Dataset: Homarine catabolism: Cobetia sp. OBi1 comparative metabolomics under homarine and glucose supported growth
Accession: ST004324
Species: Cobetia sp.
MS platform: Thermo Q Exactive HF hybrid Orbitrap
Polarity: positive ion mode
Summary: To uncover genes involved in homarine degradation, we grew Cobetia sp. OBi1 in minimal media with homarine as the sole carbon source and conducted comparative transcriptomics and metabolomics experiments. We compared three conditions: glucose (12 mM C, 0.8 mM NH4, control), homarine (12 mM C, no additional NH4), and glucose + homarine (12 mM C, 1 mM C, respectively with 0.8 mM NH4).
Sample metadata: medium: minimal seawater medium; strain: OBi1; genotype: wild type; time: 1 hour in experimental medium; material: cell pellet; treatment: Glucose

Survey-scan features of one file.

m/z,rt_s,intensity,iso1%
366.116,600,1.1e4,-
122.081,600,1.1e4,-
236.149,600,1.0e4,-
178.058,600,8.6e3,-
115.087,601,2.9e4,-
140.126,601,1.3e4,-
400.992,601,1.2e4,-
206.102,601,1.1e4,-
478.865,601,1.0e4,-
158.081,601,9.3e3,-
123.115,601,9.1e3,-
180.003,602,2.5e4,-
221.988,602,2.1e4,-
245.096,602,1.5e4,-
182.048,602,1.4e4,-
277.085,602,1.0e4,-
98.919,602,8.2e3,-
243.207,602,8.1e3,-
136.971,602,8.0e3,-
370.046,603,2.8e4,-
305.070,603,1.7e4,-
552.871,603,1.6e4,-
121.063,603,1.3e4,-
152.948,603,1.0e4,-
415.211,603,8.8e3,-
150.091,603,8.1e3,-
244.085,604,4.7e4,-
275.124,604,2.8e4,-
266.067,604,1.6e4,-
375.117,604,1.3e4,-
179.064,604,1.2e4,-
156.150,604,9.4e3,-
124.041,605,1.8e4,-
142.047,605,1.4e4,-
229.199,605,9.1e3,-
198.043,606,5.4e4,-
106.053,606,2.5e4,-
320.182,606,1.1e4,-
233.063,607,2.9e4,-
275.074,607,1.9e4,-
140.107,607,1.2e4,-
297.106,607,1.1e4,-
104.037,607,1.1e4,-
456.883,607,9.9e3,-
270.118,607,9.8e3,-
180.062,607,8.9e3,-
247.166,608,2.4e4,-
249.105,608,1.5e4,-
144.102,608,1.2e4,-
202.069,608,1.2e4,-
189.985,609,1.9e4,-
96.064,609,1.9e4,-
129.041,610,2.4e4,-
97.992,610,1.6e4,-
132.965,610,1.5e4,-
111.067,611,3.0e4,-
86.097,611,2.9e4,-
73.085,611,1.3e4,-
182.067,611,1.1e4,-
116.127,611,9.2e3,-
129.139,611,8.0e3,-
148.097,612,7.3e4,-
96.056,612,4.9e4,-
180.087,612,4.8e4,-
84.056,612,2.9e4,-
106.065,612,2.3e4,-
235.081,612,2.2e4,-
220.075,612,1.8e4,-
272.143,612,1.8e4,-
171.073,612,1.4e4,-
106.075,612,1.2e4,-
134.096,612,1.2e4,-
385.099,612,9.2e3,-
253.148,612,8.0e3,-
192.087,612,7.8e3,-
261.144,613,6.1e4,-
205.068,613,6.0e4,-
341.103,613,5.6e4,-
147.073,613,4.0e4,-
368.098,613,3.6e4,-
232.120,613,2.8e4,-
112.051,613,2.5e4,-
123.055,613,2.5e4,-
126.074,613,2.2e4,-
834.119,613,2.1e4,-
187.144,613,2.0e4,-
201.016,613,1.3e4,-
268.154,613,9.4e3,-
168.003,613,8.5e3,-
260.151,613,8.3e3,-
122.071,614,3.1e4,-
212.074,614,2.4e4,-
103.087,614,2.4e4,-
145.979,614,1.5e4,-
234.097,614,1.4e4,-
120.081,614,1.3e4,-
136.022,614,1.0e4,-
107.071,614,9.6e3,-
151.035,614,9.2e3,-
140.037,614,8.0e3,-
165.067,615,2.7e4,-
176.139,615,2.5e4,-
91.051,615,2.1e4,-
140.959,615,1.6e4,-
161.096,615,1.5e4,-
305.084,615,1.3e4,-
105.068,615,1.0e4,-
154.134,615,9.4e3,-
158.027,617,4.3e4,-
191.103,617,1.8e4,-
140.986,617,1.4e4,-
190.045,617,1.2e4,-
114.066,617,1.1e4,-
357.967,617,9.7e3,-
288.944,617,8.7e3,-
71.069,617,8.6e3,-
186.185,617,8.5e3,-
155.118,617,8.2e3,-
130.123,617,8.1e3,-
358.201,617,7.8e3,-
128.071,618,7.2e4,-
354.099,618,3.8e4,-
810.133,618,3.4e4,45
125.038,618,2.8e4,-
382.130,618,2.2e4,-
278.903,618,1.8e4,-
278.995,618,1.1e4,-
115.050,618,8.8e3,-
97.029,618,8.4e3,-
813.143,619,4.0e4,36
78.956,619,1.4e4,-
447.347,619,1.2e4,-
218.936,619,1.1e4,-
82.066,619,1.1e4,-
384.978,619,9.0e3,-
220.170,619,8.8e3,-
256.264,619,8.5e3,-
340.083,619,7.9e3,-
259.148,620,4.6e4,-
97.040,620,3.4e4,-
400.887,620,2.7e4,-
156.991,620,2.6e4,-
432.238,620,1.1e4,-
226.053,620,9.8e3,-
137.107,620,8.2e3,-
352.260,620,8.0e3,-
357.098,620,7.8e3,-
180.159,621,3.1e4,-
144.927,621,1.7e4,-
474.894,621,1.5e4,-
166.059,621,1.0e4,-
165.071,621,9.1e3,-
273.254,621,8.9e3,-
122.006,621,8.9e3,-
302.305,621,8.8e3,-
151.012,622,1.9e4,-
493.776,622,1.4e4,63
360.150,622,1.3e4,-
243.207,622,8.7e3,-
218.102,622,8.4e3,-
128.954,623,7.0e4,-
339.264,623,2.1e4,-
101.060,623,1.2e4,-
103.131,623,8.6e3,-
228.232,623,7.9e3,-
141.051,624,2.9e4,-
323.065,624,2.9e4,-
208.934,624,2.5e4,-
106.053,624,2.4e4,-
193.095,624,1.5e4,-
117.102,624,1.3e4,-
176.128,624,1.3e4,-
152.071,624,1.2e4,-
345.046,624,1.1e4,-
333.086,624,1.0e4,-
317.057,624,9.5e3,-
116.144,624,8.4e3,-
62.982,625,3.8e4,-
97.065,625,1.5e4,-
107.967,625,1.2e4,-
189.020,626,8.8e3,-
207.018,627,6.5e4,-
139.988,627,3.9e4,-
180.982,627,2.2e4,-
233.112,627,2.1e4,-
99.092,627,1.2e4,-
158.986,627,1.1e4,-
229.199,627,1.1e4,-
396.916,627,1.1e4,-
242.063,627,8.9e3,-
193.002,628,6.5e4,-
313.996,628,3.5e4,-
220.082,628,3.2e4,-
219.027,628,2.8e4,-
263.074,628,2.5e4,-
335.978,628,1.7e4,-
391.961,628,1.2e4,-
222.950,628,1.1e4,-
210.930,628,1.1e4,-
225.035,628,1.1e4,-
